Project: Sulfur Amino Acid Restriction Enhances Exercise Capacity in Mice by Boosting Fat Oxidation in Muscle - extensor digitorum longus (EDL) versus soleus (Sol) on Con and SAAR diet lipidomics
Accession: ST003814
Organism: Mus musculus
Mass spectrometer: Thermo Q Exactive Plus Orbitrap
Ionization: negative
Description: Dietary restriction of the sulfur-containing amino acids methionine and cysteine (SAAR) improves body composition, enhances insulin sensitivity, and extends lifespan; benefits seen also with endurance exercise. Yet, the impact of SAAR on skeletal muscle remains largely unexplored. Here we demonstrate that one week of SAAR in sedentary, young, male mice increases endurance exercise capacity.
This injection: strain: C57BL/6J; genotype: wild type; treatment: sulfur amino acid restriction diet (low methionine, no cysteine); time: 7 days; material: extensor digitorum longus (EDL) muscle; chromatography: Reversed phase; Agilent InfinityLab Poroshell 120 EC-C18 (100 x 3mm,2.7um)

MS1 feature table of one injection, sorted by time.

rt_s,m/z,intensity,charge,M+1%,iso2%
1180,663.914,7.1e4,-,-,-
1180,239.093,6.0e4,-,-,-
1180,329.197,5.3e4,-,-,-
1181,283.119,1.1e5,-,-,-
1181,758.938,9.1e4,-,-,-
1181,736.224,7.9e4,-,-,-
1181,494.224,7.6e4,-,-,-
1181,479.186,7.2e4,-,-,-
1181,217.108,6.9e4,-,-,-
1181,713.586,6.9e4,-,-,-
1181,482.187,6.6e4,-,-,-
1181,791.636,6.3e4,-,-,-
1181,208.030,6.1e4,-,-,-
1181,325.311,6.0e4,-,-,-
1181,857.593,5.5e4,-,-,-
1182,211.986,9.7e4,-,-,-
1182,244.957,7.1e4,-,-,-
1182,202.903,6.7e4,-,-,-
1182,289.129,6.7e4,-,-,-
1182,224.986,6.3e4,-,-,-
1182,271.082,6.2e4,-,-,-
1182,477.234,5.4e4,-,-,-
1182,464.177,5.2e4,-,-,-
1184,821.645,7.0e4,-,-,-
1184,368.242,5.8e4,-,-,-
1185,477.939,7.8e4,-,-,-
1185,512.235,5.9e4,-,-,-
1187,942.740,9.5e4,-,-,-
1187,283.113,9.1e4,-,-,-
1187,680.638,8.5e4,-,-,-
1187,297.135,7.4e4,-,-,-
1187,201.904,6.1e4,-,-,-
1187,829.875,5.9e4,-,-,-
1187,425.181,4.8e4,-,-,-
1188,231.124,8.4e4,-,-,-
1188,288.998,7.7e4,-,-,-
1188,301.202,6.5e4,-,-,-
1188,371.124,6.0e4,-,-,-
1188,722.650,5.6e4,-,-,-
1188,519.348,5.6e4,-,-,-
1189,464.287,7.1e4,-,-,-
1189,259.082,7.1e4,-,-,-
1189,210.987,6.8e4,-,-,-
1191,461.180,7.2e4,-,-,-
1191,228.977,6.4e4,-,-,-
1191,317.124,6.2e4,-,-,-
1191,425.257,6.1e4,-,-,-
1192,789.664,6.2e4,-,-,-
1192,770.361,5.7e4,-,-,-
1194,343.140,7.0e4,-,-,-
1194,808.280,6.3e4,-,-,-
1194,820.654,5.7e4,-,-,-
1195,660.918,6.2e4,-,-,-
1195,242.997,5.8e4,-,-,-
1195,567.297,5.2e4,-,-,-
1196,473.239,6.9e4,-,-,-
1196,297.171,6.3e4,-,-,-
1198,417.322,6.8e4,-,-,-
1198,748.387,6.7e4,-,-,-
1198,383.317,6.1e4,-,-,-
1198,387.166,5.5e4,-,-,-
1199,698.605,8.2e4,-,-,-
1199,283.028,6.8e4,-,-,-
1199,401.218,6.2e4,-,-,-
1199,425.364,6.1e4,-,-,-
1199,982.773,5.7e4,-,-,-
1199,273.171,5.6e4,-,-,-
1199,761.931,5.4e4,-,-,-
1199,466.193,5.3e4,-,-,-
1199,323.151,4.9e4,-,-,-
1201,255.364,8.6e4,-,-,-
1201,371.171,7.1e4,-,-,-
1201,415.197,5.6e4,-,-,-
1201,491.317,5.3e4,-,-,-
1201,481.184,5.2e4,-,-,-
1201,664.911,5.1e4,-,-,-
1201,908.539,4.6e4,-,-,-
1202,283.155,7.3e4,-,-,-
1202,461.145,7.1e4,-,-,-
1202,734.949,7.0e4,-,-,-
1202,690.963,6.6e4,-,-,-
1202,239.202,5.4e4,-,-,-
1203,255.103,1.0e5,-,-,-
1203,223.985,7.3e4,-,-,-
1203,317.124,6.0e4,-,-,-
1205,761.297,8.6e4,-,-,-
1205,385.140,6.7e4,-,-,-
1205,339.145,6.3e4,-,-,-
1205,271.082,5.7e4,-,-,-
1205,253.145,5.5e4,-,-,-
1205,299.223,5.4e4,-,-,-
1205,465.280,5.3e4,-,-,-
1206,242.997,6.7e4,-,-,-
1206,321.174,6.0e4,-,-,-
1206,796.411,5.9e4,-,-,-
1209,298.943,7.0e4,-,-,-
1210,761.283,6.8e4,-,-,-
1210,283.119,6.6e4,-,-,-
1210,949.766,5.8e4,-,-,-
1212,862.593,8.2e4,-,-,-
